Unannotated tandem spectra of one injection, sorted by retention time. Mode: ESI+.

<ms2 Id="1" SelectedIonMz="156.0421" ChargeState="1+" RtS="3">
<moz>55.038 72.938 74.097 90.948 108.959 113.964 114.966 115.964 130.063 131.974 132.959 132.976 156.042</moz>
<abundance>19 440 160 222 56 536 31 90 137 422 26 46 999</abundance>
</ms2>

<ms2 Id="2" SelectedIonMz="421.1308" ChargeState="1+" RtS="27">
<moz>59.046 70.066 84.044 84.081 101.118 104.053 110.071 129.103 140.068 258.094 288.306 385.696 421.131</moz>
<abundance>31 36 40 99 36 35 47 93 101 43 41 40 999</abundance>
</ms2>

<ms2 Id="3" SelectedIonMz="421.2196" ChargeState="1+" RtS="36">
<moz>70.065 84.081 119.050 140.068 217.011 300.032 390.654 403.211 410.851 421.220</moz>
<abundance>42 46 36 54 40 47 44 142 46 999</abundance>
</ms2>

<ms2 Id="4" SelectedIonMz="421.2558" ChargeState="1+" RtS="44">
<moz>79.967 108.885 118.087 119.090 231.763 245.129 267.141 304.176 305.180 403.206</moz>
<abundance>28 30 999 37 33 202 32 529 39 57</abundance>
</ms2>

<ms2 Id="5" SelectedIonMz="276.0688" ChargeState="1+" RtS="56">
<moz>63.004 120.081 126.055 137.958 138.055 149.196 154.872 166.087 197.770 247.759 263.888 276.069</moz>
<abundance>55 124 60 59 110 56 61 97 61 66 68 999</abundance>
</ms2>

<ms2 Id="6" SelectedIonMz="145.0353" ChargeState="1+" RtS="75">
<moz>56.966 78.998 84.960 97.008 102.971 104.009 117.070 118.066 120.981 121.967 122.020 145.036</moz>
<abundance>19 15 121 69 36 14 34 11 20 17 999 44</abundance>
</ms2>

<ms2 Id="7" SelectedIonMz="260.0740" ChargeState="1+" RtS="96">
<moz>84.081 86.097 106.141 109.124 128.082 146.093 147.113 154.123 200.128 260.074</moz>
<abundance>80 69 44 44 160 119 51 109 115 999</abundance>
</ms2>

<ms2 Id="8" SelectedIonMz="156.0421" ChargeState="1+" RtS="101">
<moz>72.938 74.097 90.948 113.964 130.063 130.906 131.974 156.042</moz>
<abundance>455 126 188 660 84 53 403 999</abundance>
</ms2>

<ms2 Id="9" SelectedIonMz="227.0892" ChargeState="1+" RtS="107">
<moz>54.732 60.532 68.824 80.658 86.097 90.977 227.089</moz>
<abundance>51 43 47 42 138 216 999</abundance>
</ms2>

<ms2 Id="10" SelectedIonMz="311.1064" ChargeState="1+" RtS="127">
<moz>55.055 59.986 72.082 78.076 84.081 165.051 197.090 211.054 258.939 284.862 311.106</moz>
<abundance>54 55 64 60 105 57 98 240 68 71 999</abundance>
</ms2>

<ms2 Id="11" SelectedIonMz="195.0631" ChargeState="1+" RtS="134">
<moz>58.066 58.068 59.069 67.965 84.960 135.044 136.048 138.067 195.063</moz>
<abundance>264 35 33 38 85 999 140 81 96</abundance>
</ms2>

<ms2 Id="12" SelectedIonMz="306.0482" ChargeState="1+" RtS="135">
<moz>53.943 86.097 228.160 258.044 291.025 306.048</moz>
<abundance>51 63 90 167 186 999</abundance>
</ms2>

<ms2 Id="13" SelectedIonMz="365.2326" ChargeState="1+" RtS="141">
<moz>57.980 70.066 72.082 81.071 86.097 95.086 105.070 107.086 131.086 133.101 149.097 157.101 161.097 183.117 217.814 251.179 311.201 329.211 347.218 365.232</moz>
<abundance>38 73 130 76 142 64 63 85 78 80 56 62 49 65 63 76 148 103 51 999</abundance>
</ms2>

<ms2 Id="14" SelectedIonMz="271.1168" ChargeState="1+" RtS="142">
<moz>70.066 86.097 99.104 156.954 203.248 215.860 253.100 271.117</moz>
<abundance>107 57 61 70 64 78 69 999</abundance>
</ms2>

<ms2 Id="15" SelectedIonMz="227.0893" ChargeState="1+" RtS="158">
<moz>77.080 86.097 91.903 127.037 184.210 186.045 195.049 199.180 209.129 227.089</moz>
<abundance>43 706 45 101 47 92 151 54 60 999</abundance>
</ms2>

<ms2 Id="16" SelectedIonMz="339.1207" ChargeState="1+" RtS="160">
<moz>84.082 84.093 86.097 91.905 126.092 181.105 339.119</moz>
<abundance>117 71 81 77 67 77 999</abundance>
</ms2>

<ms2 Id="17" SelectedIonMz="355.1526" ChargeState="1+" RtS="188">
<moz>50.036 83.086 91.906 99.119 180.065 196.097 197.100 198.076 212.093 273.217 355.152</moz>
<abundance>52 85 82 58 65 999 101 154 130 80 156</abundance>
</ms2>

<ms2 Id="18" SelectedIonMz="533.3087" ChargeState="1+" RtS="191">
<moz>86.097 175.069 206.083 321.335 389.418 533.311</moz>
<abundance>117 75 82 75 80 999</abundance>
</ms2>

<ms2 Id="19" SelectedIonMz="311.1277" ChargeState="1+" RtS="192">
<moz>84.082 95.086 107.086 199.076 209.097 211.076 219.080 221.097 225.091 231.081 237.091 238.094 241.086 247.075 249.091 251.106 265.086 265.124 275.108 293.118 293.149 311.127</moz>
<abundance>138 41 40 68 98 388 183 49 154 40 999 85 89 466 87 51 67 48 113 89 61 122</abundance>
</ms2>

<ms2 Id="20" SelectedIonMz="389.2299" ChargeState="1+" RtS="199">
<moz>81.070 84.081 86.097 96.056 134.097 147.117 181.854 211.827 335.236 353.247 371.219 371.260 386.406 389.232</moz>
<abundance>37 43 37 97 61 43 31 39 46 105 41 61 42 999</abundance>
</ms2>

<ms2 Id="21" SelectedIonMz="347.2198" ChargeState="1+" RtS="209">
<moz>55.055 69.071 84.081 95.086 97.066 107.086 119.086 145.101 147.117 169.101 171.117 213.127 269.184 283.170 283.205 301.218 329.138 329.175 329.210 347.220</moz>
<abundance>38 28 36 53 26 43 36 31 43 32 46 38 36 34 33 40 47 96 67 999</abundance>
</ms2>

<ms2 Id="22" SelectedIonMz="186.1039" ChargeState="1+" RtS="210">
<moz>56.966 61.011 79.022 81.071 84.960 93.037 95.016 105.070 131.086 138.055 143.086 145.102 159.117 163.115 186.104</moz>
<abundance>62 32 68 47 46 51 45 38 42 40 77 83 55 82 999</abundance>
</ms2>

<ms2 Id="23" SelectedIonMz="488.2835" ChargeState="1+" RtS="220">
<moz>107.086 110.072 133.102 161.140 168.102 178.098 180.102 184.108 196.108 197.112 345.145 390.249</moz>
<abundance>11 77 10 11 21 266 39 78 999 60 13 11</abundance>
</ms2>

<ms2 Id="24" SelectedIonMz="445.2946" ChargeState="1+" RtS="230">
<moz>81.070 93.070 95.086 97.066 107.086 109.102 121.101 133.102 143.086 145.102 147.117 159.117 160.096 161.133 169.102 173.097 187.113 189.127 265.198 297.219 409.270 427.284</moz>
<abundance>999 473 932 343 569 816 514 588 363 489 547 403 403 401 368 332 334 329 332 360 445 653</abundance>
</ms2>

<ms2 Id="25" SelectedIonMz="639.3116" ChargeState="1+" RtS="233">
<moz>91.904 110.851 121.061 140.068 212.065 213.070 224.066 225.072 337.152 345.155 348.173 370.765 389.145 470.239 493.593 514.229 515.232 598.173 626.490 639.314</moz>
<abundance>81 55 62 128 538 64 831 74 72 999 67 66 518 192 68 514 93 63 69 138</abundance>
</ms2>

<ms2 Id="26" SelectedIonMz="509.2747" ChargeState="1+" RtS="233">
<moz>108.081 126.092 144.081 145.084 150.091 168.102 171.092 180.102 181.105 217.097 275.175 293.186 305.186 367.167</moz>
<abundance>26 29 307 18 14 129 19 999 47 95 12 61 53 19</abundance>
</ms2>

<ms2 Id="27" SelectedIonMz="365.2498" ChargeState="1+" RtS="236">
<moz>69.071 81.071 93.070 95.049 95.086 113.017 119.085 131.028 143.086 145.102 157.007 169.101 175.112 183.117 197.133 204.815 225.164 249.164 313.064 331.231 349.215</moz>
<abundance>14 21 16 14 18 31 21 999 20 18 398 22 19 18 25 13 15 14 14 22 33</abundance>
</ms2>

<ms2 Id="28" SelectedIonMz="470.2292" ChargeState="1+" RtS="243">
<moz>81.070 95.086 105.070 107.086 109.102 121.101 147.117 196.838 256.831 319.394 329.891 345.145 346.146 376.906 408.373 461.297 470.236</moz>
<abundance>46 59 41 28 45 41 29 33 32 30 32 999 142 31 44 32 42</abundance>
</ms2>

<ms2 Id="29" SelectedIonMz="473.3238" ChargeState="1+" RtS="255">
<moz>80.000 81.071 95.086 105.071 109.102 119.086 121.102 149.096 171.118 180.102 185.135 253.198 432.274 473.330</moz>
<abundance>53 87 120 82 97 70 81 62 81 174 59 67 55 999</abundance>
</ms2>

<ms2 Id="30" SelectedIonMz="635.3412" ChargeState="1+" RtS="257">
<moz>67.925 78.915 98.944 140.068 148.073 173.789 202.084 203.089 204.063 206.079 289.751 327.167 331.163 332.166</moz>
<abundance>22 20 22 151 183 24 422 29 155 159 25 131 999 95</abundance>
</ms2>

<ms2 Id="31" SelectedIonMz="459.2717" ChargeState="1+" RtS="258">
<moz>69.071 81.071 83.086 95.086 97.066 105.070 107.086 109.102 110.060 121.065 121.101 131.086 133.101 147.116 159.117 161.097 275.164 329.174 372.729 441.259 459.267</moz>
<abundance>66 84 73 169 71 57 89 112 55 71 136 68 74 81 114 59 73 86 68 119 999</abundance>
</ms2>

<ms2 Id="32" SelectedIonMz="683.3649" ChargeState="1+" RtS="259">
<moz>91.905 126.092 140.068 168.102 176.108 178.086 194.118 204.102 220.097 222.112 248.091 266.102 267.108 293.185 299.026 303.171 304.174 319.201 345.182 391.188 418.250 494.485</moz>
<abundance>56 256 56 160 70 76 714 425 211 63 95 999 49 125 48 462 66 163 79 117 51 52</abundance>
</ms2>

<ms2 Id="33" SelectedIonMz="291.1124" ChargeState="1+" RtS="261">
<moz>166.086 182.060 183.068 289.097 291.113</moz>
<abundance>15 11 14 999 743</abundance>
</ms2>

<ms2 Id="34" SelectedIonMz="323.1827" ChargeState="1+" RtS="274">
<moz>83.086 91.905 95.086 125.151 126.092 180.102 277.155 305.225 323.183</moz>
<abundance>60 34 50 35 96 107 75 47 999</abundance>
</ms2>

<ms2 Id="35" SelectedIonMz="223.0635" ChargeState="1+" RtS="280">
<moz>91.058 95.086 107.086 109.102 170.067 179.072 196.237 207.032 207.814 209.012 214.109 223.064</moz>
<abundance>49 63 35 36 99 57 43 109 37 78 40 999</abundance>
</ms2>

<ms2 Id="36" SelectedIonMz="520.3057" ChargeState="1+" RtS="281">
<moz>113.975 150.051 233.881 249.100 326.869 335.123 520.306</moz>
<abundance>60 74 58 58 63 59 999</abundance>
</ms2>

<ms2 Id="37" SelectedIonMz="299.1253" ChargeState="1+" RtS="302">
<moz>76.071 95.085 107.050 121.101 133.065 147.080 171.117 253.195 299.125</moz>
<abundance>41 47 134 65 156 67 75 63 999</abundance>
</ms2>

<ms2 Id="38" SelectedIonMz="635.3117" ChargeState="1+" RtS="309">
<moz>91.906 164.047 180.102 224.059 236.060 242.070 254.070 331.134 332.142 343.139 349.144 350.148 361.143 367.154 368.156 372.160 385.143 403.153 456.219 510.228 511.232 635.317</moz>
<abundance>17 16 57 168 14 109 69 132 16 49 999 88 46 421 43 55 87 16 89 131 17 22</abundance>
</ms2>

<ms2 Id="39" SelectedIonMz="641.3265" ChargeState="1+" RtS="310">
<moz>202.084 212.066 213.069 224.066 225.069 315.168 316.172 327.167 337.150 338.153 349.150 350.153 355.160 573.062 641.328</moz>
<abundance>11 356 21 999 55 186 16 12 613 52 120 13 24 14 26</abundance>
</ms2>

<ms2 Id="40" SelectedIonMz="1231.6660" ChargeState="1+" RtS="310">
<moz>66.930 124.102 224.059 238.073 242.070 254.072 331.133 332.135 349.144 350.147 361.144 367.154 368.156 369.834 372.161 385.143 456.216 510.225 635.310 938.155 1065.977</moz>
<abundance>15 20 103 21 49 24 99 24 999 62 25 447 25 20 39 86 89 119 26 22 23</abundance>
</ms2>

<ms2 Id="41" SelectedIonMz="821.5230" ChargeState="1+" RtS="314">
<moz>252.175 261.051 413.274 429.232 436.259 437.839 447.241 448.244 449.249 465.250 466.194 678.117</moz>
<abundance>59 64 85 231 63 69 999 314 71 105 62 64</abundance>
</ms2>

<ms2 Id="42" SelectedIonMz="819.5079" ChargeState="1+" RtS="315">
<moz>57.953 128.015 188.244 198.244 267.195 275.300 345.998 413.267 429.230 447.179 447.242 448.248 465.252 489.145 752.513 795.791</moz>
<abundance>20 27 25 22 23 24 30 35 173 48 999 100 26 26 24 28</abundance>
</ms2>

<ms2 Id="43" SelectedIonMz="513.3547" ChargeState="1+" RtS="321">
<moz>96.091 216.265 329.245 345.240 361.234 410.421 413.237 431.247 449.258 467.268 513.360</moz>
<abundance>40 48 52 89 43 44 131 134 163 142 999</abundance>
</ms2>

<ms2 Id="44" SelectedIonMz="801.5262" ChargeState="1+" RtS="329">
<moz>57.923 71.985 131.029 238.169 411.250 412.255 413.266 414.269 772.543</moz>
<abundance>18 16 21 22 996 378 999 108 23</abundance>
</ms2>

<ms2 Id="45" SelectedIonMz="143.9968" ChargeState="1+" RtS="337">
<moz>56.966 60.959 62.930 70.013 79.019 84.960 88.024 96.946 97.008 97.029 102.971 116.002 117.070 120.024 120.966 120.981 121.967 122.020 128.062 134.013 143.997</moz>
<abundance>121 29 42 57 629 999 559 23 76 56 276 57 25 56 24 113 206 826 85 69 35</abundance>
</ms2>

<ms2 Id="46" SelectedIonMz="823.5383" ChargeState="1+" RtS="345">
<moz>83.086 121.102 250.038 383.417 395.222 413.236 414.240 430.242 431.247 432.251 447.242 448.246 449.257 450.261 467.268 472.276</moz>
<abundance>32 23 24 24 43 329 42 31 603 35 95 107 999 85 178 28</abundance>
</ms2>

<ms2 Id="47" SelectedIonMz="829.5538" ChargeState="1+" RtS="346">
<moz>60.051 104.085 354.295 435.249 436.252 437.264 438.268 452.053 564.372</moz>
<abundance>12 10 12 112 126 999 97 13 12</abundance>
</ms2>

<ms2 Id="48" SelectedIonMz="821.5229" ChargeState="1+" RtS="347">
<moz>54.945 72.885 161.045 273.120 291.152 390.654 429.231 430.233 445.887 447.242 448.244 465.254 466.259 515.835</moz>
<abundance>27 24 26 28 37 30 331 45 28 999 150 93 31 32</abundance>
</ms2>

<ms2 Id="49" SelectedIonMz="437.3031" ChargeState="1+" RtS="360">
<moz>62.046 95.086 107.086 147.116 149.096 152.980 227.154 274.061 437.299</moz>
<abundance>77 92 74 77 77 74 86 70 999</abundance>
</ms2>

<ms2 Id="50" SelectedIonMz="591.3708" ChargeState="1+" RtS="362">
<moz>115.037 127.870 247.024 277.089 393.333 468.234 557.959 591.372</moz>
<abundance>64 51 49 999 54 62 55 910</abundance>
</ms2>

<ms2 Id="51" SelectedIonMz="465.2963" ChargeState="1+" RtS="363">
<moz>50.974 75.027 95.087 109.101 124.085 241.206 465.298</moz>
<abundance>61 173 72 77 73 83 999</abundance>
</ms2>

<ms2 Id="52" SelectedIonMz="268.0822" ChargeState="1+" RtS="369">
<moz>58.052 62.934 81.071 112.971 153.911 211.013 212.020 220.079 268.082</moz>
<abundance>56 58 90 70 70 130 167 80 999</abundance>
</ms2>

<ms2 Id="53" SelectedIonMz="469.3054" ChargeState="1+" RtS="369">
<moz>90.905 151.084 361.281 395.690 405.309 406.314 469.306</moz>
<abundance>33 62 125 41 999 111 862</abundance>
</ms2>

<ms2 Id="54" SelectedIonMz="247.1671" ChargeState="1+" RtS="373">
<moz>109.100 117.981 124.087 247.169</moz>
<abundance>44 51 999 163</abundance>
</ms2>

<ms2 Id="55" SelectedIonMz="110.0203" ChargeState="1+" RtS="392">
<moz>55.055 67.055 67.936 68.936 68.944 69.045 69.071 72.938 78.000 81.071 86.007 87.005 87.931 88.005 90.948 96.010 97.010 99.015 100.025 105.003 106.015</moz>
<abundance>21 182 21 20 26 21 49 35 46 54 21 999 11 76 45 183 86 15 16 13 17</abundance>
</ms2>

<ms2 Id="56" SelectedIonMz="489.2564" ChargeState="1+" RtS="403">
<moz>80.948 82.945 191.048 257.109 421.271 489.255</moz>
<abundance>414 999 149 53 142 73</abundance>
</ms2>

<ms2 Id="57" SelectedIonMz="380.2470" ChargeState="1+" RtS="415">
<moz>74.086 80.949 211.924 321.209 322.213 335.252 339.221 340.225 345.239 357.232 358.235 362.238 375.242 380.248</moz>
<abundance>29 71 33 322 35 39 999 107 33 524 67 38 73 37</abundance>
</ms2>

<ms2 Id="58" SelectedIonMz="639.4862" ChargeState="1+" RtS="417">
<moz>55.906 57.906 58.987 144.101 216.109 321.210 322.213 339.220 340.225 357.231 358.235 362.239 375.242 380.248 555.627 639.485</moz>
<abundance>12 13 13 14 18 317 29 999 72 786 65 36 112 61 17 48</abundance>
</ms2>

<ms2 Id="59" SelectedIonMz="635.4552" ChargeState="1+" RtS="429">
<moz>220.228 337.206 338.210 355.216 356.219 373.226 373.727 378.230 635.453</moz>
<abundance>17 399 25 999 108 209 19 45 72</abundance>
</ms2>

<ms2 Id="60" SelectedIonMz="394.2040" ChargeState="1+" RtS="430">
<moz>93.047 138.127 351.162 353.177 357.102 369.176 371.188 372.190 394.205</moz>
<abundance>47 55 92 243 42 67 999 112 83</abundance>
</ms2>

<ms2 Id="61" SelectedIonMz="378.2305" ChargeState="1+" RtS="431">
<moz>54.898 71.015 92.017 96.050 261.116 337.206 355.216 356.219 373.226 378.230</moz>
<abundance>37 41 46 45 53 281 999 88 156 101</abundance>
</ms2>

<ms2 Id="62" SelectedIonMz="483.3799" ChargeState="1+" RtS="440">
<moz>73.937 127.015 168.942 193.120 207.060 293.362 313.251 331.260 442.726 483.384</moz>
<abundance>26 30 28 193 31 33 142 150 35 999</abundance>
</ms2>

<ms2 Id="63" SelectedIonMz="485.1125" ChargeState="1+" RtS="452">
<moz>59.063 83.015 141.139 219.076 485.113</moz>
<abundance>31 31 34 35 999</abundance>
</ms2>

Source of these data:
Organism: Rattus norvegicus
Mass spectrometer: Q Exactive
Preparation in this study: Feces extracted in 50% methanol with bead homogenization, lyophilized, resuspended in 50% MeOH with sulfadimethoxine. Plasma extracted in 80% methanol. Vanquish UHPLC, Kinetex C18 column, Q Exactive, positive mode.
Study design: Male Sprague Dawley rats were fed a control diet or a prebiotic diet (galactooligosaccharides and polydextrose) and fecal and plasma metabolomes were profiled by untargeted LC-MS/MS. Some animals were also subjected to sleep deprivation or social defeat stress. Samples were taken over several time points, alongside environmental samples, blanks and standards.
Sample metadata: strain: Sprague Dawley; material: feces; time: time point 3; latitude and longitude as deposited: 42.06 N, 87.67 W; treatment: control diet; sleep: sleep deprivation; method: C18 reverse phase, positive mode, Q Exactive; extract: methanol-water methanol-water (1:1)
Data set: ONR Primary - Stool and Plasma
MassIVE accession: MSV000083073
